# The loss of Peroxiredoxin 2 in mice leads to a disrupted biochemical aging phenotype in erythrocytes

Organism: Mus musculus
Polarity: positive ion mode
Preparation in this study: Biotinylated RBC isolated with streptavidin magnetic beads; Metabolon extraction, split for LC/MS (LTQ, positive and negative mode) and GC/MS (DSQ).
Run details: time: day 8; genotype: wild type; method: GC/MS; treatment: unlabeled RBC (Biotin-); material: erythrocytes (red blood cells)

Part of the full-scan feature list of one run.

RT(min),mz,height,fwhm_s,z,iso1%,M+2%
14.73,318.4,6.7e4,1,-,-,-
14.73,399.1,6.5e4,1,-,-,-
14.73,278.4,6.5e4,2,-,-,-
14.73,225.1,6.4e4,1,-,-,-
14.73,167.8,6.3e4,1,-,-,-
14.73,61.1,2.9e5,1,-,-,-
14.73,231.3,2.9e5,2,-,-,-
14.73,170.3,2.8e5,1,-,-,-
14.73,366.4,2.8e5,1,-,-,-
14.73,89.1,2.7e5,1,-,-,-
14.73,198.2,2.6e5,1,-,-,-
14.73,211.2,2.6e5,1,-,-,-
14.73,311.3,2.4e5,1,-,-,-
14.73,352.7,2.3e5,1,-,-,-
14.73,194.2,2.3e5,2,-,-,-
14.73,54.1,2.1e5,2,-,-,-
14.73,365.5,1.9e5,1,-,-,-
14.73,342.1,1.8e5,8,-,-,-
14.73,65.1,1.8e5,2,-,-,-
14.73,287.3,1.7e5,1,-,-,-
14.73,242.3,1.6e5,2,-,-,-
14.73,297.0,1.6e5,1,-,-,-
14.73,269.2,1.6e5,1,-,-,-
14.73,271.4,1.3e5,2,-,-,-
14.73,350.6,1.3e5,1,-,-,-
14.73,239.1,1.2e5,3,-,-,-
14.73,102.1,1.2e5,2,-,-,-
14.73,251.1,1.2e5,2,-,-,-
14.73,364.8,1.1e5,1,-,-,-
14.73,312.3,1.1e5,2,-,-,-
14.73,240.2,1.1e5,1,-,-,-
14.73,226.1,1.1e5,1,-,-,-
14.73,430.1,9.7e4,4,-,-,-
14.73,401.0,9.7e4,2,-,-,-
14.73,87.2,9.5e4,3,-,-,-
14.73,441.4,9.0e4,1,-,-,-
14.73,285.6,8.3e4,1,-,-,-
14.73,295.2,7.7e4,3,-,-,-
14.73,431.2,7.6e4,2,1,39,-
14.73,316.5,7.4e4,2,-,-,-
14.73,270.2,7.3e4,1,-,-,-
14.73,348.6,7.3e4,1,-,-,-
14.73,337.5,6.8e4,2,-,-,-
14.73,349.6,6.7e4,2,-,-,-
14.73,363.1,6.4e4,2,-,-,-
14.74,66.3,2.3e5,2,-,-,-
14.74,351.4,1.2e5,2,-,-,-
14.74,204.7,1.1e5,5,-,-,-
14.75,266.4,8.7e4,3,-,-,-
14.76,283.2,1.5e5,3,-,-,-
14.77,279.0,7.8e4,2,-,-,-
14.77,68.7,7.0e4,1,-,-,-
14.78,239.0,6.4e4,4,-,-,-
14.78,96.9,1.1e5,2,-,-,-
14.78,278.0,6.6e4,1,-,-,-
14.79,430.2,1.2e5,3,-,-,-
14.80,266.0,6.3e4,3,-,-,-
14.80,268.3,9.0e4,1,-,-,-
14.80,129.5,7.3e4,2,-,-,-
14.80,193.8,6.2e4,2,-,-,-
14.81,192.3,1.2e5,3,-,-,-
14.81,197.0,6.6e4,2,-,-,-
14.82,94.6,6.9e4,2,-,-,-
14.82,203.2,6.1e4,4,-,-,-
14.82,415.0,1.0e5,2,-,-,-
14.82,76.6,9.3e4,2,-,-,-
14.82,250.2,6.1e4,2,-,-,-
14.83,133.9,7.3e4,2,-,-,-
14.83,399.1,8.3e4,1,-,-,-
14.83,195.1,7.6e4,2,-,-,-
14.84,222.3,8.0e4,1,-,-,-
14.85,179.1,1.0e5,4,-,-,-
14.85,340.1,6.9e4,3,-,-,-
14.85,176.8,1.1e5,5,-,-,-
14.85,416.2,7.7e4,1,-,-,-
14.85,194.1,7.0e4,3,-,-,-
14.85,196.4,6.8e4,2,-,-,-
14.86,118.5,6.6e4,1,-,-,-
14.87,72.3,2.4e5,2,-,-,-
14.87,130.8,6.8e4,4,-,-,-
14.87,279.6,1.0e5,2,-,-,-
14.88,326.1,9.2e4,2,-,-,-
14.88,201.2,6.5e4,2,-,-,-
14.88,249.1,1.3e5,2,-,-,-
14.88,145.2,8.4e4,3,-,-,-
14.88,431.0,7.1e4,2,-,-,-
14.88,339.2,7.0e4,2,-,-,-
14.88,194.4,6.6e4,4,-,-,-
14.89,428.8,1.0e5,3,-,-,-
14.89,71.7,7.0e4,1,-,-,-
14.89,342.3,1.1e5,4,-,-,-
14.89,75.5,7.8e4,2,-,-,-
14.90,265.1,1.4e5,6,-,-,-
14.90,313.3,7.5e4,2,-,-,-
14.90,356.5,6.2e4,2,-,-,-
14.90,328.0,8.4e4,4,-,-,-
14.90,134.1,7.6e4,2,-,-,-
14.91,340.5,2.1e5,4,-,-,-
14.92,97.1,7.5e4,1,-,-,-
14.92,197.3,7.8e4,1,-,-,-
14.92,57.2,7.4e4,5,-,-,-
14.92,178.1,6.1e4,3,-,-,-
14.93,81.0,7.0e4,2,-,-,-
14.93,357.2,6.8e4,3,-,-,-
14.93,55.1,1.0e5,2,-,-,-
14.93,279.3,6.1e4,2,-,-,-
14.94,72.0,1.1e5,2,-,-,-
14.94,253.1,8.4e4,2,-,-,-
14.94,279.9,8.3e4,1,-,-,-
14.94,120.0,6.9e4,3,-,-,-
14.94,429.5,6.4e4,5,-,-,-
14.94,195.2,1.1e5,1,-,-,-
14.94,97.1,7.0e4,2,-,-,-
14.95,295.2,7.6e4,1,-,-,-
14.95,399.2,7.0e4,1,-,-,-
14.95,204.8,1.2e5,8,-,-,-
14.95,204.2,1.1e5,2,-,-,-
14.95,132.7,1.0e5,2,-,-,-
14.95,251.0,8.1e4,2,-,-,-
14.97,205.2,1.4e5,2,-,-,-
14.97,71.3,9.4e4,1,-,-,-
14.98,190.3,9.2e4,3,-,-,-
14.98,68.8,8.2e4,2,-,-,-
14.98,268.1,6.9e4,2,-,-,-
14.98,269.2,8.0e4,1,-,-,-
14.98,56.8,6.1e4,2,-,-,-
14.98,134.9,9.6e4,2,-,-,-
14.98,343.4,7.1e4,2,-,-,-
14.99,148.2,1.0e5,3,-,-,-
14.99,295.0,8.6e4,1,-,-,-
15.00,192.3,1.4e5,2,-,-,-
15.00,132.2,6.5e4,8,-,-,-
15.01,129.1,1.1e5,2,-,-,-
15.01,77.1,1.1e5,2,-,-,-
15.01,179.0,7.1e4,2,-,-,-
15.01,72.0,1.2e5,4,-,-,-
15.01,131.2,9.8e4,7,-,-,-
15.01,414.8,9.2e4,2,-,-,-
15.01,401.2,7.3e4,2,-,-,-
15.01,91.2,6.6e4,1,-,-,-
15.01,223.1,6.6e4,3,-,-,-
15.02,267.1,2.4e5,4,1,30,-
15.02,117.0,1.1e5,3,-,-,-
15.02,118.5,8.7e4,1,-,-,-
15.02,102.9,6.2e4,2,-,-,-
15.02,327.0,1.9e5,12,-,-,-
15.03,96.9,8.9e4,4,-,-,-
15.03,145.2,7.6e4,5,-,-,-
15.03,266.2,7.3e4,6,-,-,-
15.03,430.1,8.2e4,2,-,-,-
15.03,353.1,6.6e4,1,-,-,-
15.04,251.0,8.3e4,3,-,-,-
15.04,340.2,1.1e5,1,-,-,-
15.04,328.1,1.1e5,1,-,-,-
15.04,177.1,1.1e5,8,-,-,-
15.04,280.2,1.1e5,4,-,-,-
15.04,356.1,7.2e4,3,-,-,-
15.05,428.7,1.0e5,4,-,-,-
15.05,145.8,7.0e4,3,-,-,-
15.05,71.2,6.8e4,1,-,-,-
15.06,219.1,7.4e4,1,-,-,-
15.06,179.1,7.0e4,4,-,-,-
15.06,204.4,9.8e4,3,-,-,-
15.06,279.5,9.4e4,2,-,-,-
15.07,190.1,8.0e4,2,-,-,-
15.08,354.8,1.4e5,2,-,-,-
15.08,146.6,2.0e5,2,-,-,-
15.08,220.7,8.6e4,4,-,-,-
15.08,131.4,8.0e4,1,-,-,-
15.08,222.2,7.9e4,2,-,-,-
15.08,163.0,7.2e4,2,-,-,-
15.08,326.0,8.7e4,8,-,-,-
15.09,131.0,1.1e5,2,-,-,-
15.09,255.3,7.2e4,1,-,-,-
15.09,344.2,6.6e4,2,-,-,-
15.09,203.2,6.5e4,9,-,-,-
15.10,249.1,1.2e5,6,-,-,-
15.10,251.0,9.4e4,2,-,-,-
15.10,415.2,8.3e4,5,-,-,-
15.10,115.1,6.9e4,1,-,-,-
15.10,91.1,6.7e4,1,-,-,-
15.10,328.1,6.8e4,4,-,-,-
15.10,95.3,8.1e4,3,-,-,-
15.10,340.2,6.6e4,4,-,-,-
15.12,72.2,2.4e5,1,-,-,-
15.12,416.1,6.3e4,2,-,-,-
15.12,149.1,1.1e5,1,-,-,-
15.12,399.3,6.5e4,1,-,-,-
15.13,163.0,8.5e4,2,-,-,-
15.13,91.2,7.9e4,2,-,-,-
15.13,132.1,6.3e4,3,-,-,-
15.13,400.9,6.2e4,2,-,-,-
15.14,292.7,8.6e4,1,-,-,-
15.14,189.1,7.2e4,3,-,-,-
15.14,134.1,7.1e4,11,-,-,-
15.14,253.1,9.2e4,2,-,-,-
15.14,197.2,8.9e4,7,-,-,-
15.15,268.2,8.1e4,2,-,-,-
15.15,132.5,7.3e4,2,-,-,-
15.15,343.3,6.8e4,3,-,-,-
15.15,428.9,1.4e5,3,-,-,-
15.15,279.9,6.5e4,3,-,-,-
15.16,251.3,7.6e4,2,-,-,-
15.16,117.1,8.3e4,3,-,-,-
15.16,266.7,6.2e4,2,-,-,-
15.17,401.3,9.7e4,2,1,33,-
15.17,357.2,7.3e4,6,-,-,-
15.18,119.1,8.3e4,8,-,-,-
15.18,299.2,7.3e4,1,-,-,-
15.18,91.0,8.2e4,1,-,-,-
15.18,145.2,6.3e4,1,-,-,-
15.18,202.9,6.2e4,2,-,-,-
15.18,267.1,2.2e5,5,-,-,-
15.18,249.2,1.0e5,1,-,-,-
15.19,210.1,1.1e5,2,-,-,-
15.19,146.2,8.7e4,6,-,-,-
15.20,355.4,1.0e5,1,-,-,-
15.20,129.2,6.3e4,1,-,-,-
15.20,132.4,6.1e4,2,-,-,-
15.20,190.2,6.1e4,5,-,-,-
15.20,97.1,6.1e4,5,-,-,-
15.20,266.1,8.6e4,2,-,-,-
15.20,253.1,6.7e4,3,-,-,-
15.21,71.2,7.5e4,5,-,-,-
15.22,197.2,1.0e5,2,-,-,-
15.22,428.7,1.0e5,2,-,-,-
15.22,431.2,7.1e4,2,-,-,-
15.22,250.2,6.5e4,1,-,-,-
15.22,71.8,1.1e5,4,-,-,-
15.22,265.3,7.8e4,2,-,-,-
15.22,328.1,9.0e4,1,-,-,-
15.22,198.2,6.3e4,1,-,-,-
15.23,190.5,1.2e5,3,-,-,-
15.23,203.6,7.3e4,2,-,-,-
15.23,265.1,1.5e5,4,-,-,-
15.23,222.2,7.5e4,1,-,-,-
15.24,279.8,1.0e5,2,-,-,-
15.24,248.9,1.0e5,6,-,-,-
15.24,279.2,8.6e4,2,-,-,-
15.24,264.6,8.2e4,3,-,-,-
15.25,266.3,7.2e4,2,-,-,-
15.25,204.5,9.7e4,3,-,-,-
15.25,210.1,6.9e4,3,-,-,-
15.25,72.3,1.6e5,4,-,-,-
15.25,340.1,1.0e5,3,-,-,-
15.26,148.1,1.2e5,3,-,-,-
15.26,117.1,8.9e4,3,-,-,-
15.26,285.2,7.2e4,1,-,-,-
15.26,254.1,6.7e4,2,-,-,-
15.26,163.0,7.3e4,3,-,-,-
15.27,206.1,2.8e5,3,-,-,-
15.27,54.8,7.5e4,1,-,-,-
15.27,280.4,1.5e5,3,-,-,-
15.27,251.1,1.0e5,1,-,-,-
15.27,131.3,7.3e4,4,-,-,-
15.27,430.3,6.7e4,3,-,-,-
15.27,295.1,6.7e4,1,-,-,-
15.28,203.7,6.8e4,1,-,-,-
15.28,194.1,8.0e4,5,-,-,-
15.28,356.1,7.3e4,7,-,-,-
15.28,268.1,6.9e4,2,-,-,-
15.29,279.7,6.4e4,2,-,-,-
15.30,325.2,1.2e5,4,-,-,-
15.30,117.2,7.7e4,1,-,-,-
15.30,77.1,8.5e4,4,-,-,-
15.30,429.9,7.7e4,5,-,-,-
15.30,96.6,6.4e4,1,-,-,-
15.30,197.2,6.9e4,1,-,-,-
15.31,194.5,9.0e4,2,-,-,-
15.31,416.2,7.9e4,1,-,-,-
15.32,163.1,7.7e4,2,-,-,-
15.32,57.1,6.9e4,3,-,-,-
15.32,72.4,2.6e5,1,-,-,-
15.32,177.2,9.9e4,4,-,-,-
15.33,194.1,8.7e4,4,-,-,-
15.33,431.1,7.5e4,3,-,-,-
15.33,115.2,6.2e4,2,-,-,-
15.33,265.4,1.5e5,4,-,-,-
15.33,179.2,7.6e4,3,-,-,-
15.33,220.5,6.9e4,3,-,-,-
15.34,70.1,6.5e4,1,-,-,-
15.34,401.1,6.3e4,5,-,-,-
15.34,342.1,2.2e5,10,-,-,-
15.34,280.4,1.1e5,1,-,-,-
15.35,206.0,2.4e5,3,-,-,-
15.35,266.2,8.5e4,4,-,-,-
15.35,132.1,6.8e4,4,-,-,-
15.35,315.0,6.4e4,2,-,-,-
15.35,219.1,7.8e4,1,-,-,-
15.35,268.2,6.7e4,2,-,-,-
15.35,103.1,6.3e4,5,-,-,-
15.35,266.5,8.2e4,3,-,-,-
15.35,403.3,6.7e4,2,1,30,-
15.36,148.0,1.5e5,2,-,-,-
15.36,146.4,1.5e5,2,-,-,-
15.36,357.1,6.4e4,2,-,-,-
15.36,162.7,6.4e4,3,-,-,-
15.37,197.2,9.5e4,3,-,-,-
15.37,204.7,9.2e4,2,-,-,-
15.37,340.4,9.1e4,2,-,-,-
15.37,354.2,6.1e4,2,-,-,-
15.37,71.2,8.1e4,3,-,-,-
15.37,102.8,7.4e4,2,-,-,-
15.37,121.0,6.6e4,1,-,-,-
15.38,95.4,6.4e4,2,-,-,-
15.38,192.7,1.4e5,3,-,-,-
15.38,356.2,7.7e4,1,-,-,-
15.38,475.4,6.7e4,2,-,-,-
15.39,280.6,1.9e5,1,-,-,-
15.39,204.2,7.4e4,2,-,-,-
15.39,118.4,7.2e4,6,-,-,-
15.39,279.9,7.1e4,6,-,-,-
15.39,210.3,6.9e4,2,-,-,-
15.39,203.2,7.7e4,1,-,-,-
15.39,202.3,6.9e4,1,-,-,-
15.40,135.2,1.0e5,3,-,-,-
15.40,415.1,9.6e4,8,-,-,-
15.40,149.0,8.3e4,2,-,-,-
15.40,219.0,7.8e4,1,-,-,-
15.40,211.2,6.1e4,2,-,-,-
15.42,194.2,6.1e4,6,-,-,-
15.42,72.2,1.7e5,5,-,-,-
15.42,192.2,1.5e5,4,-,-,-
15.43,190.3,1.0e5,3,-,-,-
15.43,430.1,9.3e4,3,-,-,-
15.43,222.1,8.3e4,2,-,-,-
15.43,163.1,7.3e4,2,-,-,-
15.43,343.0,1.7e5,5,-,-,-
15.44,279.4,7.1e4,2,-,-,-
15.44,249.1,9.1e4,3,-,-,-
15.44,129.1,8.7e4,2,-,-,-
15.44,105.1,6.2e4,1,-,-,-
15.45,326.7,9.7e4,3,-,-,-
15.45,339.1,7.0e4,1,-,-,-
15.45,146.3,1.1e5,6,-,-,-
15.45,415.1,7.4e4,3,-,-,-
15.46,55.1,7.0e4,9,-,-,-
15.47,148.2,1.4e5,2,-,-,-
15.47,195.1,7.9e4,5,-,-,-
15.47,295.2,6.2e4,3,-,-,-
15.47,177.0,1.1e5,2,-,-,-
15.47,253.0,9.3e4,6,-,-,-
15.47,268.1,7.2e4,3,-,-,-
15.47,278.9,8.4e4,2,-,-,-
15.48,163.1,9.3e4,4,-,-,-
15.48,203.6,9.1e4,3,-,-,-
15.48,357.1,7.2e4,3,-,-,-
15.48,131.1,1.1e5,1,-,-,-
15.49,96.0,2.1e5,3,-,-,-
15.49,328.0,1.1e5,2,-,-,-
15.49,430.4,8.1e4,4,-,-,-
15.49,162.8,6.2e4,3,-,-,-
15.49,204.8,1.9e5,4,-,-,-
15.49,415.2,6.8e4,2,-,-,-
15.50,355.4,1.3e5,2,-,-,-
15.50,340.4,1.2e5,2,-,-,-
15.50,189.0,8.1e4,2,-,-,-
15.50,97.0,7.4e4,3,-,-,-
15.50,299.1,6.4e4,2,-,-,-
15.50,431.2,7.0e4,2,-,-,-
15.50,205.9,2.5e5,2,-,-,-
15.50,133.5,6.8e4,1,-,-,-
15.51,343.0,1.4e5,4,1,23,-
15.51,387.3,7.3e4,3,-,-,-
15.51,253.2,6.4e4,3,-,-,-
15.51,117.0,7.7e4,2,-,-,-
15.52,269.2,7.3e4,1,-,-,-
15.53,354.5,7.8e4,3,-,-,-
15.53,145.2,6.3e4,4,-,-,-
15.53,77.1,6.2e4,5,-,-,-
15.53,114.7,6.1e4,4,-,-,-
15.53,280.4,2.0e5,2,-,-,-
15.53,72.1,1.5e5,3,-,-,-
15.53,324.5,9.3e4,3,-,-,-
15.53,251.1,7.9e4,3,-,-,-
15.53,204.2,7.4e4,7,-,-,-
15.54,340.7,2.5e5,2,-,-,-
15.54,355.1,2.1e5,6,-,-,-
15.54,134.2,6.7e4,1,-,-,-
15.54,103.0,6.2e4,3,-,-,-
15.55,190.5,1.3e5,2,-,-,-
15.55,210.0,7.9e4,2,-,-,-
15.55,401.1,6.8e4,5,-,-,-
15.55,268.1,8.4e4,2,-,-,-
15.56,217.2,6.3e4,2,-,-,-
15.56,324.4,1.0e5,2,-,-,-
15.56,415.2,7.9e4,4,-,-,-
15.56,219.1,6.5e4,4,-,-,-
15.56,203.9,6.1e4,2,-,-,-
15.56,264.4,6.1e4,2,-,-,-
15.57,295.1,6.4e4,2,-,-,-
15.57,221.2,1.9e5,10,-,-,-
15.58,165.0,8.7e4,1,-,-,-
15.58,414.8,8.5e4,1,-,-,-
15.59,251.0,8.8e4,3,-,-,-
15.59,210.0,8.7e4,2,-,-,-
15.60,415.1,1.1e5,2,-,-,-
15.60,132.5,9.6e4,2,-,-,-
15.60,69.0,6.4e4,2,-,-,-
15.61,131.1,8.1e4,4,-,-,-
